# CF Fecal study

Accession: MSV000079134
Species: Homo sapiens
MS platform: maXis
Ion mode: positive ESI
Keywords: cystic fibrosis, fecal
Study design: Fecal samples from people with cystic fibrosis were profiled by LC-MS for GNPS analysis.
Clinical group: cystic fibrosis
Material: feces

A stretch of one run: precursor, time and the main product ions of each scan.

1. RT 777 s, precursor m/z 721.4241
716.414 148
715.904 239
715.405 502
714.902 684
558.366 130
557.357 376
514.336 125
513.336 480
500.737 126
500.237 186
499.732 324
389.687 101
294.108 96
293.104 296
279.090 97
249.085 340
247.065 120
221.113 107
193.102 92
177.091 280
149.080 999
146.047 100
133.072 493
131.053 104
124.066 101
113.048 159
102.056 102
99.033 106

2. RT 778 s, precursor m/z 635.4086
635.408 999
629.867 80
627.898 205
627.398 352
626.895 494
557.391 133
514.373 85
513.366 265
494.263 84
493.752 80
411.719 159
294.128 98
293.121 412
250.101 66
249.099 269
221.127 176
193.109 67
177.101 217
165.083 78
163.102 109
158.957 66
155.090 71
149.088 680
133.079 444
131.063 94
124.072 147
113.051 93
102.061 125

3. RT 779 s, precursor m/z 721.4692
721.467 131
715.944 371
715.446 739
714.944 870
558.396 154
557.392 378
514.370 229
513.367 586
508.767 128
500.762 121
500.268 340
499.765 320
339.698 265
296.176 125
293.120 413
279.106 122
250.104 141
249.097 296
177.100 270
163.102 226
155.091 135
150.091 224
149.088 999
146.054 170
145.043 154
133.078 725
102.063 289
99.040 206

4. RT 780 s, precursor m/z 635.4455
635.445 999
627.933 253
627.433 413
626.931 622
557.422 105
513.391 279
494.284 89
493.779 148
412.237 121
411.740 108
293.140 244
265.168 100
249.114 245
247.099 97
199.123 103
177.113 469
175.099 86
165.091 74
163.113 112
155.099 171
150.098 90
149.096 506
146.067 142
145.051 75
133.085 465
124.078 123
102.065 108
99.044 112

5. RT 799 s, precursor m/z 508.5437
508.542 999
492.465 49
284.297 101
265.275 49
256.264 211
252.262 51
236.238 75

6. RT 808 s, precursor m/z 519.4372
519.437 999
299.286 33
298.272 33

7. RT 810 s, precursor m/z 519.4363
519.436 999
319.262 30
299.283 27
298.279 28

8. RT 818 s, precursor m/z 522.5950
522.594 999
520.437 130
519.442 109
480.517 62
270.313 57

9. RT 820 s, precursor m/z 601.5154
565.477 54
313.271 126
301.260 95
300.259 343
299.257 999
298.283 74
285.240 78
282.251 128
281.246 302
263.235 68
253.249 85
141.128 63
133.107 59

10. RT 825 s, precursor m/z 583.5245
548.504 42
547.505 99
529.491 54
284.265 158
283.261 999
266.254 93
265.250 454
248.243 36
247.241 150
227.198 30
213.182 40
199.169 29
191.176 38
181.154 35
177.161 54
171.136 35
167.140 39
163.146 63
157.121 36
153.125 39
149.131 62
139.109 61
135.114 42
121.099 70
111.116 44
107.085 36
97.100 32
95.083 30
